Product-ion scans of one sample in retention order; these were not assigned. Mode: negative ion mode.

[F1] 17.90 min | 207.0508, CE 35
160.989 (100), 173.146 (25), 73.991 (11), 163.102 (4), 189.090 (2)

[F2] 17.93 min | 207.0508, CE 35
160.970 (100), 173.115 (26), 74.005 (10), 189.046 (4), 163.142 (3)

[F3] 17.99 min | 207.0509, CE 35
161.035 (100), 173.121 (26), 74.020 (9), 162.946 (4), 189.051 (2)

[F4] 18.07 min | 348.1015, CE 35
207.074 (100), 304.119 (81)

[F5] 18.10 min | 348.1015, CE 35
207.042 (100), 304.054 (81)

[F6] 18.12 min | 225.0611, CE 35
179.049 (100)

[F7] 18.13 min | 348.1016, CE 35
207.067 (100), 304.052 (78)

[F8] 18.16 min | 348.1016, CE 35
207.164 (100), 304.070 (82)

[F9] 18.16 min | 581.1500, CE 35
461.114 (100), 490.942 (84), 401.083 (71), 371.039 (62), 431.046 (25), 563.176 (21), 473.095 (19), 443.075 (12), 419.222 (11), 503.059 (9), 239.161 (7), 521.062 (7), 329.087 (6), 269.183 (6), 209.160 (5), 299.048 (4), 545.059 (4), 341.152 (3), 281.166 (3), 311.199 (3), 359.098 (2)

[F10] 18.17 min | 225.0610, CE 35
179.002 (100)

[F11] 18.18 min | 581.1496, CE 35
461.012 (100), 490.931 (84), 401.109 (70), 371.083 (54), 431.091 (27), 563.108 (25), 473.001 (19), 443.160 (12), 419.185 (11), 503.134 (9), 239.129 (7), 521.097 (7), 269.170 (6), 329.147 (5), 209.128 (5), 299.099 (5), 545.129 (4), 359.102 (3), 383.202 (3), 341.225 (2), 311.124 (2), 281.231 (2)

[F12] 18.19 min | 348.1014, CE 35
207.076 (100), 304.014 (84)

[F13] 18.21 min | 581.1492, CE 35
461.006 (100), 490.961 (75), 401.046 (60), 371.032 (56), 431.059 (28), 563.043 (25), 473.124 (16), 443.111 (13), 419.178 (11), 503.103 (8), 239.124 (8), 521.090 (7), 269.200 (6), 329.155 (6), 299.081 (4), 209.210 (4), 544.957 (4), 311.183 (3), 281.230 (2), 359.217 (2), 383.105 (2)

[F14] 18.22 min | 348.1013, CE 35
207.034 (100), 304.026 (83)

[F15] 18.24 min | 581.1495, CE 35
461.141 (100), 491.082 (92), 401.054 (80), 371.041 (64), 431.053 (31), 562.995 (25), 473.102 (22), 443.080 (16), 419.102 (12), 460.531 (11), 502.990 (10), 239.138 (9), 520.952 (8), 269.170 (7), 329.127 (6), 209.144 (5), 299.070 (5), 545.042 (4), 311.212 (3), 383.132 (3), 341.108 (2), 359.190 (2)

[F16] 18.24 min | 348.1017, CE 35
207.096 (100), 304.044 (85)

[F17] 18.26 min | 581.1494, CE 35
461.024 (100), 490.940 (85), 401.027 (72), 371.125 (61), 431.107 (29), 563.030 (25), 473.035 (19), 443.104 (15), 419.069 (11), 503.065 (9), 521.069 (8), 239.206 (7), 269.228 (6), 329.129 (6), 209.103 (5), 544.938 (4), 299.115 (4), 281.067 (3), 383.119 (2), 359.168 (2), 311.189 (2), 341.067 (2)

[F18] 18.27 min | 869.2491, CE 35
571.040 (100), 553.076 (84), 433.081 (26), 723.076 (24), 435.201 (23), 743.225 (18), 269.125 (18), 597.060 (16), 705.107 (15), 407.068 (10), 579.107 (9), 389.116 (6), 445.066 (4), 623.110 (4), 559.205 (3), 527.239 (3), 687.082 (3), 541.135 (3), 742.620 (2), 289.214 (2), 273.129 (2)

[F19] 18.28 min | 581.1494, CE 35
462.016 (100), 492.117 (87), 402.063 (62), 372.092 (51), 564.088 (36), 432.057 (35), 473.905 (29), 461.161 (29), 491.236 (23), 401.017 (21), 371.052 (19), 444.152 (12), 420.106 (10), 522.061 (9), 504.155 (8), 419.175 (7), 239.144 (6), 431.087 (5), 270.223 (4), 269.260 (4), 330.231 (4), 443.305 (3), 329.164 (3), 240.167 (3), 209.050 (3), 545.989 (3), 300.048 (3), 298.982 (2)

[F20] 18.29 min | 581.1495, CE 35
461.093 (100), 491.095 (81), 401.020 (76), 371.037 (61), 431.074 (31), 563.021 (24), 473.156 (19), 443.117 (15), 419.016 (11), 503.111 (9), 239.212 (9), 490.398 (8), 460.470 (8), 269.173 (7), 521.121 (7), 329.163 (7), 209.181 (6), 299.178 (5), 545.063 (4), 311.123 (3), 359.204 (3), 383.154 (2), 281.252 (2)

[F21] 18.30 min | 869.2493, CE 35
571.013 (100), 553.143 (95), 723.064 (28), 433.165 (25), 435.146 (25), 743.121 (21), 269.144 (17), 597.134 (16), 705.164 (14), 579.094 (9), 407.129 (8), 389.156 (6), 445.049 (4), 559.230 (4), 623.228 (3), 527.107 (2), 687.160 (2)

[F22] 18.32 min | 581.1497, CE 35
461.139 (100), 491.020 (89), 401.062 (68), 371.018 (65), 431.125 (29), 562.988 (25), 473.028 (21), 443.087 (14), 460.506 (13), 419.119 (12), 503.133 (10), 239.073 (9), 521.077 (8), 269.185 (7), 329.133 (6), 209.073 (6), 545.000 (5), 299.198 (5), 383.084 (3), 281.154 (3), 311.136 (3), 341.073 (2)

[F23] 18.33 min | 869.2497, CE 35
571.077 (100), 553.161 (87), 723.096 (28), 433.090 (24), 742.986 (22), 435.177 (22), 269.136 (16), 705.074 (15), 597.185 (15), 407.081 (8), 579.094 (8), 389.139 (6), 559.094 (5), 445.077 (5), 623.177 (3), 541.130 (3), 687.185 (2)

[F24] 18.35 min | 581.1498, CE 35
461.024 (100), 490.956 (92), 401.055 (68), 371.190 (65), 431.037 (30), 563.115 (26), 473.132 (20), 443.057 (15), 419.211 (12), 503.108 (9), 269.186 (8), 239.092 (8), 521.067 (7), 329.073 (5), 299.117 (5), 209.141 (5), 545.086 (3), 311.207 (3), 383.007 (2), 341.231 (2)

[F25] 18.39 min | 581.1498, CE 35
460.990 (100), 490.990 (85), 401.094 (63), 371.048 (56), 431.067 (29), 563.056 (23), 473.039 (17), 443.091 (11), 419.071 (11), 503.081 (9), 269.177 (8), 521.086 (7), 239.129 (7), 545.132 (4), 209.162 (4), 329.142 (4), 299.236 (4), 359.189 (3), 311.218 (2)

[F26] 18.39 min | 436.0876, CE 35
168.990 (100), 313.068 (96), 211.092 (32), 193.110 (14), 376.187 (11), 125.114 (7), 253.086 (5), 271.033 (3), 295.144 (3), 151.057 (2)

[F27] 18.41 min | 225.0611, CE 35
179.017 (100)

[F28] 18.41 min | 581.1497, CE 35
461.091 (100), 490.944 (85), 401.089 (71), 371.059 (61), 431.017 (30), 563.051 (22), 473.006 (18), 443.069 (14), 419.219 (9), 503.141 (9), 239.174 (9), 269.194 (8), 521.071 (7), 329.196 (5), 209.113 (4), 359.062 (4), 545.012 (4), 311.126 (4), 299.118 (3), 281.226 (2), 383.149 (2), 341.232 (2)

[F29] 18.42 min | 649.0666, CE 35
630.788 (100), 605.007 (44), 612.973 (8), 453.058 (6), 599.403 (5), 577.089 (4)

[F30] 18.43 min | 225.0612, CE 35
178.923 (100)

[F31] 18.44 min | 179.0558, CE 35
160.963 (100), 143.067 (92), 89.000 (83), 118.916 (41), 131.001 (23), 148.958 (19), 113.077 (14), 101.058 (11), 87.018 (10), 70.966 (10), 106.909 (6), 125.035 (4), 159.071 (2)

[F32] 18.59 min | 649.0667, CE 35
630.809 (100), 599.454 (19), 612.990 (8), 605.004 (6)

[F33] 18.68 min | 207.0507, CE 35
160.986 (100), 173.140 (25), 74.003 (10), 163.049 (4), 189.139 (2)

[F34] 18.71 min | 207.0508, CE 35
161.007 (100), 173.048 (29), 74.079 (9), 163.107 (3)

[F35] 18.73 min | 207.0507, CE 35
161.096 (100), 173.121 (28), 74.082 (9), 189.100 (3), 163.089 (3)

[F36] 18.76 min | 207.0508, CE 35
161.005 (100), 173.117 (24), 74.034 (10), 162.983 (5)

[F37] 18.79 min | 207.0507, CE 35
161.050 (100), 173.075 (24), 74.019 (11), 162.985 (5), 189.095 (3)

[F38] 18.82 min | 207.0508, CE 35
161.066 (100), 173.065 (22), 74.089 (10), 163.009 (3), 189.123 (2)

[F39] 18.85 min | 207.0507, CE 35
161.080 (100), 173.061 (23), 74.057 (10), 163.125 (3), 189.055 (3)

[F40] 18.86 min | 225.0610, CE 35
178.955 (100)

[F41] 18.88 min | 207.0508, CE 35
161.120 (100), 173.016 (26), 74.032 (8), 163.080 (6)

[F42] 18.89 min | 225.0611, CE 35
179.014 (100)

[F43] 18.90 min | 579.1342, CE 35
489.028 (100), 459.124 (28), 399.210 (20), 519.207 (16), 561.032 (15), 369.132 (13), 471.124 (8), 429.185 (6), 501.083 (3)

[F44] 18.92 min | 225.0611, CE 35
178.936 (100)

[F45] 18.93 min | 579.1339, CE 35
489.083 (100), 459.059 (49), 399.129 (24), 519.192 (17), 561.062 (15), 369.091 (15), 471.103 (9), 429.125 (7), 501.042 (4), 441.090 (3), 543.063 (2)

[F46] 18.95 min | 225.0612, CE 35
179.081 (100)

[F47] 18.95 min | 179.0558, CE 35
160.906 (100), 89.093 (94), 143.089 (87), 119.024 (45), 131.030 (29), 113.142 (19), 148.990 (16), 135.171 (11), 101.079 (10), 87.060 (9), 164.121 (6), 59.085 (6), 151.142 (5), 125.072 (5), 159.156 (3), 137.024 (2)

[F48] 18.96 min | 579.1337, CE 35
459.065 (100), 489.054 (93), 399.125 (27), 519.082 (18), 369.205 (17), 561.068 (15), 429.238 (8), 471.187 (7), 441.181 (7), 501.100 (4), 543.056 (3), 289.218 (2)

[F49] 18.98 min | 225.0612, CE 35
178.967 (100)

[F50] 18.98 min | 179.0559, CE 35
143.085 (100), 161.033 (100), 89.017 (100), 118.928 (56), 130.974 (24), 113.097 (21), 148.952 (18), 87.038 (17), 101.124 (12), 70.960 (10), 106.954 (10), 164.119 (9), 135.097 (8), 125.107 (7), 159.067 (5), 150.973 (5), 117.055 (4), 136.892 (3)

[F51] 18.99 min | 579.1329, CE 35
459.076 (100), 489.048 (57), 399.060 (23), 369.163 (12), 519.073 (11), 561.079 (11), 441.159 (8), 429.131 (7), 471.042 (4), 501.097 (3), 289.062 (3)

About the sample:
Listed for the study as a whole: Jatropha curcas, blank sample
Instrument: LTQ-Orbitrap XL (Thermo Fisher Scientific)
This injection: tissue: fruit; dev stage: stage 3; isolate: KDRI2022_SE15_JC0003; organism: Jatropha curcas
Project: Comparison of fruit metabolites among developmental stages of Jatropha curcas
